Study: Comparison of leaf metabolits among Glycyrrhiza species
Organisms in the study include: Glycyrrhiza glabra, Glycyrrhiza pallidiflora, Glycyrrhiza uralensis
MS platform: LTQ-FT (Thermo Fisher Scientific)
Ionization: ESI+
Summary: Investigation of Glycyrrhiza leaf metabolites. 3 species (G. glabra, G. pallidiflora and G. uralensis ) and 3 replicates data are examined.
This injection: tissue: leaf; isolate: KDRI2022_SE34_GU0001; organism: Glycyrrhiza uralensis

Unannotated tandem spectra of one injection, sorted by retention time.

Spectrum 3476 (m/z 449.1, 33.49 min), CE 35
strong (>30%): 287.1

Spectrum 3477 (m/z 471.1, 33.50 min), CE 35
strong (>30%): 185.1 309.1
medium (5-30%): 443.2
weak (<5%): 308.4 291.3 389.7

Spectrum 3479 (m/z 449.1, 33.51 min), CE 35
strong (>30%): 287.1

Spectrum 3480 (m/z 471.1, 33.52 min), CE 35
strong (>30%): 309.1 185.0
medium (5-30%): 291.2 443.1

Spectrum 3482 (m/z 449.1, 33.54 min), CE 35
strong (>30%): 287.1

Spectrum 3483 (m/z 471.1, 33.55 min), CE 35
strong (>30%): 309.0 185.1
medium (5-30%): 291.2 443.3
weak (<5%): 453.2

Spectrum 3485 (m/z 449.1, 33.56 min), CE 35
strong (>30%): 287.1

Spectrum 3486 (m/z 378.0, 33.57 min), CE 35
strong (>30%): 310.0

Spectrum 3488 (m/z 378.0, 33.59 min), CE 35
strong (>30%): 310.0

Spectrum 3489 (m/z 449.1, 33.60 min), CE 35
strong (>30%): 287.1
weak (<5%): 431.1

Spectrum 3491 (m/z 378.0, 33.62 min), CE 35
strong (>30%): 310.0

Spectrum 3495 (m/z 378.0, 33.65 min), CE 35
strong (>30%): 310.0

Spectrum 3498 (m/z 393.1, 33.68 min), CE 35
strong (>30%): 349.1
weak (<5%): 307.1

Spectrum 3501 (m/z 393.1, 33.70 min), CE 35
strong (>30%): 349.2
medium (5-30%): 307.2
weak (<5%): 331.2

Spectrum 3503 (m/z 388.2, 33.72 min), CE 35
strong (>30%): 335.0 231.0
medium (5-30%): 213.1 249.1 352.8 127.1 317.1 248.2 189.0 266.1
weak (<5%): 145.1 201.1 212.5

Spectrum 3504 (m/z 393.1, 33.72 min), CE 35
strong (>30%): 349.1
medium (5-30%): 307.1

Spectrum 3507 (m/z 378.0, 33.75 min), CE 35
strong (>30%): 310.0

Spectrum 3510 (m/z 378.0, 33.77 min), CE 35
strong (>30%): 310.0

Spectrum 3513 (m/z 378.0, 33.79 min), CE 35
strong (>30%): 310.0

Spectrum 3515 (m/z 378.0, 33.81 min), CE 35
strong (>30%): 310.0

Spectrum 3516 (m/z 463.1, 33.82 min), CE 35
strong (>30%): 301.1

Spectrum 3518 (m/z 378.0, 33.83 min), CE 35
strong (>30%): 310.0

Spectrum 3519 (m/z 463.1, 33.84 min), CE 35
strong (>30%): 301.1

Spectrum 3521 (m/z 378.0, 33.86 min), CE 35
strong (>30%): 310.0

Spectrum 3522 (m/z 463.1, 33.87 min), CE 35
strong (>30%): 301.1
weak (<5%): 382.1

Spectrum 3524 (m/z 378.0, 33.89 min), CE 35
strong (>30%): 310.0

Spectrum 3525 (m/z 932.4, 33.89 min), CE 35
strong (>30%): 888.3 887.3
medium (5-30%): 509.2 527.1
weak (<5%): 769.2 914.3 770.3 850.7 913.3 631.1 684.1 819.4 734.8 717.2 491.1 844.4 878.9 846.5

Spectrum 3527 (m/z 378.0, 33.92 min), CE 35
strong (>30%): 309.9

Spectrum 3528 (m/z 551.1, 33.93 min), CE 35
strong (>30%): 303.2
weak (<5%): 533.1 465.1

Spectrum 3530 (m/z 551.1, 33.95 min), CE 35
strong (>30%): 303.1

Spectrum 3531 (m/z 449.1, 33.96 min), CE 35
strong (>30%): 287.1

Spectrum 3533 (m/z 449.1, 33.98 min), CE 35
strong (>30%): 287.1

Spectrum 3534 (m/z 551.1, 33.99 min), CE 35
strong (>30%): 303.1

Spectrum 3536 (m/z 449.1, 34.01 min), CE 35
strong (>30%): 287.1

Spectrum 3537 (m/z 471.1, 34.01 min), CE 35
strong (>30%): 309.0
medium (5-30%): 185.1
weak (<5%): 443.2

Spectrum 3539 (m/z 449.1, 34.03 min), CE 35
strong (>30%): 287.2

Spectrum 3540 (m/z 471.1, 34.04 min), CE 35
strong (>30%): 309.1
medium (5-30%): 185.1
weak (<5%): 443.1

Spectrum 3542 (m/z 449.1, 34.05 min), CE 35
strong (>30%): 287.1

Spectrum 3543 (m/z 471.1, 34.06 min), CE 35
strong (>30%): 309.0
medium (5-30%): 185.1
weak (<5%): 443.3

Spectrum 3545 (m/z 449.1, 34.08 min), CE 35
strong (>30%): 287.1

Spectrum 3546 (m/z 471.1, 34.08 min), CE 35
strong (>30%): 309.0
medium (5-30%): 185.1
weak (<5%): 443.2

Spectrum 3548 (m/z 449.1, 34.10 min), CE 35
strong (>30%): 287.1

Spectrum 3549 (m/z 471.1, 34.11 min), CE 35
strong (>30%): 309.1
medium (5-30%): 185.1
weak (<5%): 443.1

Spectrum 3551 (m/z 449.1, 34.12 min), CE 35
strong (>30%): 287.1

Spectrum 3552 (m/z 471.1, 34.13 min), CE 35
strong (>30%): 309.0
medium (5-30%): 185.1
weak (<5%): 443.2

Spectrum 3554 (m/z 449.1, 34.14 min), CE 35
strong (>30%): 287.1

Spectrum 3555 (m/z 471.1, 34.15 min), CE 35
strong (>30%): 309.0
medium (5-30%): 185.1

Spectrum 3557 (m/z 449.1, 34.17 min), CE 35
strong (>30%): 287.1

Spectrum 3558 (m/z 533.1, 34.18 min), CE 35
strong (>30%): 285.1

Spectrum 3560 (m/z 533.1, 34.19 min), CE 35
strong (>30%): 285.1

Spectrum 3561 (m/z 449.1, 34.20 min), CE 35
strong (>30%): 287.1

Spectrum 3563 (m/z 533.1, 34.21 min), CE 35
strong (>30%): 285.1

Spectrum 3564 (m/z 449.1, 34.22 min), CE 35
strong (>30%): 287.1
weak (<5%): 431.2

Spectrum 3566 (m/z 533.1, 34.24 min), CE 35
strong (>30%): 285.1

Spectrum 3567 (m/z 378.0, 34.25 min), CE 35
strong (>30%): 310.0

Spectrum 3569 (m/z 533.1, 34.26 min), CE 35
strong (>30%): 285.1

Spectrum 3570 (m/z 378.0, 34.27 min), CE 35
strong (>30%): 310.0

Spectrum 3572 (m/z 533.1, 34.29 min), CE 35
strong (>30%): 285.1

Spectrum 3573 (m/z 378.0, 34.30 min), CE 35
strong (>30%): 310.0

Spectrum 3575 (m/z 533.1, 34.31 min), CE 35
strong (>30%): 285.1

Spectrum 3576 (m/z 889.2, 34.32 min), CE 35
strong (>30%): 640.9 303.1 551.1
medium (5-30%): 345.1 425.1 339.1 533.1 321.1 411.2 871.1 853.1
weak (<5%): 575.1 593.1 587.0 515.2 261.2 683.0 369.1 727.2 327.3 623.0 393.1

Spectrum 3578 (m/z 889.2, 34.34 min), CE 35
strong (>30%): 640.9 303.1 551.1
medium (5-30%): 345.1 425.1 339.1 321.1 533.1 411.1 870.9 575.1 327.2
weak (<5%): 727.0 593.0 369.2 393.2 853.0 587.1 682.9 515.1 261.1 623.0

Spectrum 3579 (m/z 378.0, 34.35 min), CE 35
strong (>30%): 310.0
